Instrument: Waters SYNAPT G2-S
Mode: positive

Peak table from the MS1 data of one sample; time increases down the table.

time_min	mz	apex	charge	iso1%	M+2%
0.80	267.127	1.0e3	-	-	-
0.80	327.177	6.6e2	-	-	-
0.80	263.126	5.4e2	-	-	-
0.80	393.186	5.1e2	-	-	-
0.81	327.139	1.4e3	-	-	-
0.81	315.084	9.6e2	-	-	-
0.81	251.125	8.0e2	-	-	-
0.81	615.399	7.7e2	-	-	-
0.81	317.038	5.5e2	-	-	-
0.81	111.091	5.2e2	-	-	-
0.81	109.076	4.6e2	-	-	-
0.84	280.094	9.2e2	-	-	-
0.84	311.142	8.9e2	-	-	-
0.84	240.159	8.9e2	-	-	-
0.84	164.107	7.0e2	-	-	-
0.84	396.236	6.8e2	-	-	-
0.84	213.123	5.3e2	-	-	-
0.84	224.091	5.2e2	-	-	-
0.84	322.104	5.1e2	-	-	-
0.84	127.086	4.8e2	-	-	-
0.84	182.116	3.8e2	-	-	-
0.86	242.138	1.5e3	-	-	-
0.86	186.112	1.2e3	-	-	-
0.86	181.108	1.2e3	-	-	-
0.86	130.086	1.1e3	-	-	-
0.86	299.055	8.3e2	-	-	-
0.86	271.097	8.2e2	-	-	-
0.86	167.105	7.1e2	-	-	-
0.86	240.268	6.1e2	-	-	-
0.86	352.213	3.8e2	-	-	-
0.88	181.121	1.1e3	-	-	-
0.88	230.078	8.4e2	-	-	-
0.88	413.119	6.0e2	-	-	-
0.88	275.125	5.7e2	-	-	-
0.88	200.163	5.2e2	-	-	-
0.88	140.002	4.9e2	-	-	-
0.88	142.097	4.5e2	-	-	-
0.88	309.216	3.6e2	-	-	-
0.89	253.153	1.4e3	-	-	-
0.89	244.029	6.1e2	-	-	-
0.91	228.062	1.1e3	-	-	-
0.91	304.299	1.1e3	-	-	-
0.91	250.044	1.1e3	-	-	-
0.91	324.120	8.7e2	-	-	-
0.91	169.122	7.0e2	-	-	-
0.91	267.138	6.3e2	-	-	-
0.91	319.103	5.6e2	-	-	-
0.91	327.198	4.2e2	-	-	-
0.93	177.127	1.4e3	-	-	-
0.93	153.127	4.0e2	-	-	-
0.93	260.126	4.0e2	-	-	-
0.93	417.130	3.7e2	-	-	-
0.96	183.112	1.4e3	-	-	-
0.96	251.160	7.5e2	-	-	-
0.96	309.176	6.4e2	-	-	-
0.96	253.163	5.9e2	-	-	-
0.98	309.143	1.1e3	-	-	-
0.98	836.235	9.9e2	1	42	-
1.00	355.068	6.9e2	-	-	-
1.00	281.105	6.5e2	-	-	-
1.00	156.065	5.8e2	-	-	-
1.00	793.581	5.5e2	-	-	-
1.00	257.091	4.8e2	-	-	-
1.00	277.104	4.6e2	-	-	-
1.01	365.155	1.0e3	-	-	-
1.01	308.124	9.1e2	-	-	-
1.01	160.096	8.2e2	-	-	-
1.01	762.224	7.1e2	-	-	-
1.01	613.183	6.5e2	-	-	-
1.01	705.127	6.1e2	1	71	55
1.01	237.122	4.9e2	-	-	-
1.01	314.133	4.5e2	-	-	-
1.01	341.016	4.0e2	-	-	-
1.01	331.124	3.7e2	-	-	-
1.03	199.107	9.9e2	-	-	-
1.03	281.050	9.2e2	-	-	-
1.03	255.133	6.7e2	-	-	-
1.03	763.215	5.3e2	-	-	-
1.03	401.215	4.2e2	-	-	-
1.03	310.144	3.6e2	-	-	-
1.05	536.163	1.1e3	-	-	-
1.05	260.184	8.6e2	-	-	-
1.05	330.106	7.6e2	-	-	-
1.05	429.134	4.9e2	-	-	-
1.05	258.278	4.5e2	-	-	-
1.05	179.117	4.4e2	-	-	-
1.05	538.160	4.3e2	-	-	-
1.05	209.092	4.3e2	-	-	-
1.05	793.599	4.2e2	-	-	-
1.05	415.035	4.2e2	-	-	-
1.05	158.094	4.0e2	-	-	-
1.05	255.064	3.6e2	-	-	-
1.05	252.061	3.6e2	-	-	-
1.05	800.242	3.6e2	-	-	-
1.07	612.179	1.4e3	1	40	-
1.07	530.527	4.9e2	-	-	-
1.07	252.107	4.4e2	-	-	-
1.07	113.070	4.0e2	-	-	-
1.07	149.059	3.6e2	-	-	-
1.07	156.102	3.6e2	-	-	-
